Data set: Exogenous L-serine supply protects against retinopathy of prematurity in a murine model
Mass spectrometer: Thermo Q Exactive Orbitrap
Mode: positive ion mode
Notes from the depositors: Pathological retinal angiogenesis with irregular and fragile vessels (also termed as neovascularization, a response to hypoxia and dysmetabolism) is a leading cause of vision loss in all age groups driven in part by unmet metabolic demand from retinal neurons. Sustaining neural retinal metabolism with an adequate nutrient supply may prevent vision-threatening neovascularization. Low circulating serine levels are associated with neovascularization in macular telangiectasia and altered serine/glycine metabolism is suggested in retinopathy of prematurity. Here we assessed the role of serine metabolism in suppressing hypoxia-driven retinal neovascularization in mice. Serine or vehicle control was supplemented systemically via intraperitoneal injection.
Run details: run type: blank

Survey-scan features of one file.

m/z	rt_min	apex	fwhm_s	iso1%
418.8414	12.40	1.7e4	29	-
192.0317	12.40	1.7e4	35	-
275.9335	12.40	1.3e4	38	-
294.8827	12.40	1.2e4	30	-
318.9189	12.40	1.1e4	33	-
338.8754	12.40	1.1e4	42	-
170.0571	12.40	1.0e4	18	-
472.8168	12.40	7.3e3	24	-
400.8965	12.40	7.0e3	43	-
357.9561	12.40	6.9e3	20	-
373.9100	12.40	6.4e3	29	-
78.9847	12.40	6.4e3	10	-
212.1637	12.40	6.2e3	8	-
83.0860	12.40	6.1e3	15	-
396.8596	12.42	2.9e4	23	-
358.8747	12.42	2.3e4	26	-
362.9115	12.42	1.3e4	31	-
303.0464	12.42	9.0e3	12	-
146.0266	12.42	8.9e3	50	-
374.8487	12.42	8.8e3	26	-
118.0498	12.42	8.4e3	24	-
116.0107	12.42	8.4e3	16	-
430.8604	12.42	7.2e3	16	-
204.0859	12.42	7.2e3	20	-
113.0540	12.42	6.9e3	29	-
556.7924	12.42	6.4e3	5	-
140.0338	12.42	6.4e3	11	-
258.9236	12.42	6.4e3	16	-
114.1109	12.42	6.0e3	25	-
416.8590	12.45	2.0e4	12	-
293.0967	12.45	1.7e4	14	-
476.8259	12.45	1.4e4	18	-
163.0708	12.45	1.2e4	12	-
335.0624	12.45	9.3e3	14	-
353.9193	12.45	8.6e3	12	-
364.9662	12.45	8.5e3	19	-
139.9875	12.45	8.3e3	39	-
332.8834	12.45	6.1e3	15	-
250.0853	12.45	6.0e3	29	-
378.8490	12.47	9.4e3	15	-
286.1499	12.47	9.1e3	16	-
140.0104	12.47	9.0e3	29	-
193.9873	12.47	8.3e3	25	-
156.1013	12.47	7.4e3	66	-
333.9199	12.47	7.1e3	20	-
269.0758	12.47	6.4e3	8	-
484.1150	12.49	5.3e4	15	15
177.9604	12.49	1.7e4	34	-
287.0864	12.49	1.5e4	10	-
178.9577	12.49	1.2e4	52	-
100.0558	12.49	9.6e3	20	-
158.0443	12.49	9.2e3	10	-
201.9966	12.49	8.8e3	42	-
263.0863	12.49	8.7e3	8	-
112.0951	12.49	6.9e3	15	-
416.3720	12.49	6.8e3	41	-
276.1068	12.49	6.8e3	32	-
158.9501	12.49	6.8e3	43	-
83.0496	12.49	6.7e3	23	-
111.1169	12.49	6.3e3	25	-
684.0534	12.49	6.0e3	8	-
122.1056	12.49	5.9e3	55	-
241.0809	12.51	6.6e3	5	-
191.0655	12.51	6.2e3	12	-
190.1178	12.54	2.3e4	11	-
156.0403	12.54	2.1e4	14	-
110.0504	12.54	1.0e4	26	-
164.0906	12.54	1.0e4	23	-
173.0915	12.54	7.6e3	7	-
165.0490	12.54	6.5e3	14	-
163.0748	12.54	5.9e3	14	-
93.0451	12.56	4.2e4	27	-
164.0841	12.56	2.6e4	22	-
157.0733	12.56	2.1e4	27	-
179.0631	12.56	6.5e3	14	-
89.0683	12.58	1.7e4	27	-
277.1384	12.58	8.1e3	8	-
288.1178	12.58	7.5e3	15	-
356.8858	12.60	2.0e4	38	-
336.0860	12.60	1.2e4	11	-
111.0684	12.60	9.6e3	19	-
100.0395	12.60	7.2e3	23	-
252.1251	12.60	6.9e3	18	-
266.1223	12.60	6.7e3	8	-
177.0871	12.60	6.5e3	18	-
222.9789	12.63	2.7e4	54	-
210.0963	12.63	2.7e4	36	-
210.1956	12.63	7.5e3	58	-
106.0298	12.63	6.4e3	10	-
299.2569	12.63	6.1e3	31	-
198.9873	12.63	6.0e3	14	-
386.0459	12.65	2.1e4	11	-
396.8305	12.65	1.0e4	31	-
117.0757	12.65	7.7e3	20	-
402.0199	12.65	6.3e3	7	-
110.0571	12.67	5.0e4	12	-
102.0714	12.67	8.0e3	22	-
165.1260	12.67	7.6e3	25	-
334.1231	12.67	6.8e3	8	-
95.0607	12.69	4.1e4	27	-
276.1906	12.69	2.2e4	11	-
324.9268	12.69	1.1e4	33	-
110.0923	12.69	1.0e4	25	-
130.0973	12.69	8.7e3	18	-
296.0446	12.69	8.5e3	33	-
160.1802	12.69	6.3e3	20	-
156.1122	12.72	2.0e4	19	-
192.0495	12.72	9.9e3	8	-
278.1236	12.74	4.5e4	10	-
278.9741	12.74	2.7e4	53	-
334.0344	12.74	1.5e4	11	-
163.0608	12.74	1.3e4	12	-
84.6843	12.74	7.2e3	16	-
97.0651	12.74	7.0e3	65	-
164.1277	12.74	5.9e3	26	-
111.0554	12.76	2.5e4	65	-
156.0415	12.76	2.2e4	14	-
136.1024	12.76	1.6e4	47	-
251.9925	12.76	1.4e4	12	-
318.8914	12.76	1.2e4	9	-
361.1816	12.76	1.1e4	6	-
191.1100	12.76	9.1e3	56	-
74.0856	12.76	6.8e3	14	-
174.0155	12.76	6.1e3	6	-
336.0678	12.76	5.9e3	6	-
105.9535	12.79	4.7e4	9	-
261.0359	12.79	3.6e4	11	-
87.0445	12.79	3.6e4	12	-
283.0178	12.79	1.5e4	24	-
299.0838	12.79	1.4e4	9	-
98.0215	12.79	1.3e4	6	-
263.0864	12.79	1.1e4	17	-
88.4592	12.79	8.4e3	70	-
126.0218	12.79	7.5e3	28	-
133.9972	12.79	7.1e3	67	-
154.0975	12.79	6.9e3	26	-
292.1199	12.79	6.9e3	34	-
433.3299	12.79	5.9e3	34	-
163.0748	12.79	5.9e3	15	-
260.9636	12.81	3.6e4	17	-
260.0754	12.81	1.4e4	9	-
138.0546	12.81	1.1e4	56	-
139.0499	12.81	8.5e3	383	-
117.0658	12.81	7.5e3	15	-
278.0624	12.81	5.9e3	12	-
447.0666	12.83	2.2e4	9	-
324.0581	12.83	1.8e4	11	-
127.0388	12.83	1.7e4	12	-
269.0230	12.83	1.3e4	15	-
116.0107	12.83	1.2e4	12	-
101.0348	12.83	9.3e3	13	-
100.0508	12.83	9.2e3	17	-
338.9408	12.83	7.4e3	9	-
249.0708	12.83	7.2e3	9	-
278.0986	12.83	7.0e3	7	-
114.1123	12.83	6.1e3	52	-
238.0371	12.86	1.8e4	11	-
218.9739	12.86	1.6e4	15	-
252.9760	12.86	1.4e4	12	-
119.0581	12.86	8.6e3	8	-
306.0932	12.86	6.9e3	9	-
212.1638	12.86	5.9e3	11	-
216.0624	12.88	4.1e4	11	-
152.0484	12.88	2.7e4	11	-
225.0149	12.88	1.1e4	11	-
158.1171	12.88	7.5e3	137	-
238.0441	12.90	8.7e3	7	-
186.0754	12.90	6.2e3	15	-
303.0103	12.90	5.9e3	13	-
137.9829	12.92	3.0e4	13	-
236.9273	12.92	2.9e4	46	-
158.9120	12.92	2.5e4	16	-
248.0208	12.92	2.5e4	12	-
262.8868	12.92	1.9e4	15	-
193.9873	12.92	1.7e4	16	-
278.8608	12.92	1.6e4	16	-
153.9566	12.92	7.6e3	9	-
257.9315	12.92	7.1e3	9	-
207.0045	12.92	6.1e3	11	-
160.1076	12.94	3.9e4	11	-
133.0275	12.94	2.5e4	12	-
336.1389	12.94	1.0e4	8	-
220.9150	12.94	9.1e3	9	-
171.0871	12.94	8.6e3	19	-
353.9348	12.94	7.6e3	36	-
195.0869	12.94	7.2e3	23	-
292.9409	12.94	5.9e3	11	-
508.0019	12.97	2.4e4	14	-
241.1285	12.97	1.5e4	12	-
164.9200	12.97	1.1e4	15	-
204.0859	12.97	9.2e3	16	-
360.1485	12.97	8.7e3	34	-
340.0796	12.97	7.9e3	8	-
229.1426	12.97	7.6e3	20	-
299.2570	12.97	5.9e3	14	-
283.9567	12.99	2.4e4	8	-
248.0756	12.99	1.2e4	8	-
164.0908	12.99	8.1e3	9	-
265.0024	12.99	7.5e3	37	-
224.9872	12.99	6.6e3	41	-
164.1358	12.99	5.9e3	29	-
299.9304	13.01	1.4e4	5	-
402.9934	13.01	1.0e4	17	-
345.9872	13.01	9.4e3	31	-
184.0598	13.01	7.0e3	20	-
116.0019	13.01	6.3e3	22	-
388.3410	13.01	6.0e3	10	-
299.9690	13.03	3.0e4	21	-
324.0053	13.03	1.5e4	20	-
330.0757	13.03	1.3e4	11	-
347.1436	13.03	8.3e3	51	-
173.0803	13.03	7.1e3	17	-
135.1165	13.03	6.3e3	8	-
145.0139	13.06	3.0e4	22	-
142.0564	13.06	1.7e4	17	-
156.0415	13.06	1.2e4	13	-
221.9996	13.06	6.8e3	13	-
142.0495	13.06	6.4e3	16	-
355.0179	13.08	2.3e4	9	-
229.1175	13.08	2.2e4	17	-
297.9799	13.08	1.2e4	18	-
130.0609	13.08	1.1e4	46	-
103.0868	13.08	6.5e3	18	-
203.1383	13.08	6.0e3	14	-
290.1450	13.08	6.0e3	9	-
105.9536	13.10	4.8e4	17	-
424.0633	13.10	4.0e4	10	-
466.0196	13.10	3.3e4	10	-
220.9991	13.10	1.5e4	18	-
249.0708	13.10	1.4e4	10	-
308.0899	13.10	1.4e4	20	-
146.9482	13.10	1.2e4	12	-
446.0451	13.10	1.1e4	9	-
545.9856	13.10	1.1e4	10	-
266.0210	13.10	9.2e3	31	-
221.0024	13.10	8.7e3	22	-
402.9776	13.10	8.1e3	11	-
427.0142	13.10	6.3e3	6	-
116.0706	13.13	4.1e4	14	-
115.0866	13.13	3.0e4	10	-
367.0473	13.13	3.0e4	14	-
114.0550	13.13	2.7e4	13	-
444.9594	13.13	1.7e4	16	-
744.0805	13.13	1.5e4	9	-
372.5438	13.13	1.3e4	9	-
177.0996	13.13	1.3e4	10	-
141.0655	13.13	1.2e4	14	-
404.0242	13.13	1.1e4	17	-
488.0012	13.13	1.0e4	11	-
133.0969	13.13	9.4e3	7	-
130.0972	13.13	9.1e3	11	-
389.0293	13.13	6.3e3	10	-
179.9815	13.15	4.4e4	24	-
120.9661	13.15	4.1e4	29	-
185.9896	13.15	3.7e4	32	-
364.9929	13.15	3.4e4	14	-
422.9775	13.15	2.0e4	16	-
389.1307	13.15	1.2e4	14	-
322.0162	13.15	1.1e4	25	-
176.1439	13.15	9.9e3	6	-
98.0603	13.15	7.6e3	148	-
504.9261	13.15	6.8e3	11	-
198.0841	13.18	1.6e4	11	-
338.0293	13.18	1.4e4	13	-
257.9585	13.18	1.1e4	32	-
322.8464	13.18	6.7e3	43	-
68.0500	13.20	3.2e4	11	-
321.9509	13.20	2.9e4	31	-
271.1312	13.20	1.0e4	7	-
109.0761	13.20	8.9e3	182	-
221.8577	13.20	6.8e3	33	-
79.0422	13.22	4.3e4	13	-
82.0656	13.22	1.1e4	21	-
343.9328	13.22	1.1e4	27	-
282.1172	13.22	8.9e3	10	-
107.0856	13.22	6.8e3	21	-
381.9174	13.22	6.1e3	27	-
87.0296	13.25	3.3e4	10	-
86.0459	13.25	3.2e4	10	-
283.9661	13.25	1.1e4	22	-
100.0396	13.25	5.9e3	66	-
144.9501	13.27	3.1e4	34	-
89.0349	13.27	6.4e3	84	-
177.9569	13.29	6.2e3	22	-
241.9847	13.31	4.9e4	33	-
201.9634	13.31	1.7e4	29	-
263.0864	13.31	1.3e4	11	-
465.0499	13.31	9.9e3	7	-
245.0759	13.31	8.9e3	10	-
296.0446	13.31	6.8e3	17	-
431.1012	13.34	2.8e4	10	-
365.1042	13.34	7.5e3	42	-
89.0683	13.34	6.6e3	15	-
298.0515	13.34	6.4e3	8	-
449.0757	13.36	1.7e4	11	-
384.1137	13.36	1.6e4	18	-
260.9637	13.36	7.9e3	23	-
444.0305	13.36	6.9e3	8	-
420.3178	13.36	6.3e3	14	-
453.0832	13.36	5.9e3	5	-
218.9834	13.38	1.9e4	145	-
236.9273	13.38	9.3e3	26	-
606.0820	13.38	7.3e3	7	-
103.0868	13.38	6.5e3	23	-
175.0820	13.41	2.0e4	10	-
318.9666	13.41	1.1e4	17	-
206.0239	13.41	8.6e3	18	-
84.6835	13.41	7.3e3	26	-
217.9494	13.41	7.0e3	17	-
388.3408	13.41	6.0e3	11	-
352.1161	13.43	8.7e3	10	-
145.0140	13.45	2.7e4	7	-
144.9508	13.45	2.6e4	8	-
164.9200	13.45	8.8e3	14	-
83.0496	13.45	7.2e3	133	-
315.2995	13.45	6.6e3	61	-
230.0528	13.45	6.6e3	14	-
194.1016	13.45	6.4e3	32	-
290.1448	13.45	6.3e3	15	-
276.9198	13.48	3.1e4	19	-
240.9894	13.48	2.7e4	22	-
300.8906	13.48	1.7e4	18	-
307.0264	13.48	1.0e4	14	-
262.9059	13.48	8.7e3	17	-
180.9033	13.48	8.6e3	14	-
277.0884	13.48	8.3e3	14	-
292.8935	13.48	8.0e3	8	-
210.0752	13.48	7.0e3	21	-
433.3295	13.48	6.2e3	15	-
316.8936	13.48	5.9e3	19	-
158.9215	13.50	1.5e4	19	-
298.9017	13.50	8.3e3	14	-
81.0703	13.50	8.2e3	99	-
215.1746	13.50	7.7e3	30	-
151.0112	13.50	7.4e3	23	-
257.0887	13.50	6.9e3	8	-
224.0440	13.50	6.5e3	19	-
105.9535	13.52	4.8e4	30	-
124.9373	13.52	6.9e3	19	-
161.0955	13.52	6.8e3	47	-
124.1118	13.52	6.1e3	10	-
421.1016	13.57	6.8e3	29	-
204.0429	13.59	6.4e3	26	-
140.0815	13.59	6.3e3	74	-
203.1382	13.59	6.0e3	42	-
130.0972	13.59	5.9e3	12	-
99.0807	13.59	5.9e3	20	-
141.0505	13.59	5.9e3	15	-
657.1208	13.61	1.6e4	12	-
262.1263	13.61	1.1e4	16	-
250.0370	13.61	9.9e3	26	-
200.0729	13.61	6.4e3	51	-
146.1171	13.61	6.2e3	26	-
651.1139	13.64	4.3e4	10	23
372.1223	13.64	2.9e4	14	-
484.1149	13.64	1.8e4	10	-
140.0103	13.64	1.6e4	16	-
556.1363	13.64	9.3e3	7	-
275.5662	13.64	6.3e3	10	-
157.2607	13.64	5.9e3	92	-
308.0797	13.66	3.2e4	11	29
144.9494	13.66	2.7e4	14	-
261.9716	13.66	9.1e3	19	-
88.4590	13.66	7.6e3	44	-
185.0300	13.66	7.5e3	6	-
105.1105	13.66	7.4e3	22	-
176.0914	13.66	7.1e3	18	-
462.1573	13.66	7.0e3	37	-
69.8937	13.66	6.5e3	7	-
246.0785	13.66	6.1e3	25	-
202.9763	13.68	1.8e4	19	-
97.0399	13.68	8.3e3	198	-
353.8356	13.68	7.5e3	18	-
75.0558	13.68	7.2e3	55	-
210.1955	13.68	7.2e3	8	-
212.0942	13.68	6.2e3	11	-
279.5739	13.68	5.9e3	12	-
367.1379	13.71	5.1e4	12	-
105.9535	13.71	5.0e4	10	-
326.0552	13.71	1.4e4	12	-
85.0765	13.71	1.1e4	96	-
110.0601	13.71	7.2e3	9	-
276.1655	13.71	7.1e3	23	-
289.1607	13.71	7.1e3	36	-
192.1588	13.71	6.7e3	40	-
153.0905	13.71	6.6e3	33	-
284.0314	13.73	3.0e4	40	-
144.9508	13.73	2.7e4	14	-
304.1604	13.73	1.5e4	36	-
342.0155	13.73	1.0e4	15	-
122.0712	13.73	9.8e3	74	-
304.0309	13.73	9.0e3	30	-
84.6827	13.73	8.8e3	29	-
243.2057	13.73	8.4e3	11	-
78.3582	13.73	8.2e3	65	-
185.1165	13.73	7.7e3	43	-
113.0539	13.73	6.3e3	40	-
353.8398	13.73	6.2e3	30	-
171.0990	13.73	6.1e3	10	-
145.0131	13.75	3.5e4	52	-
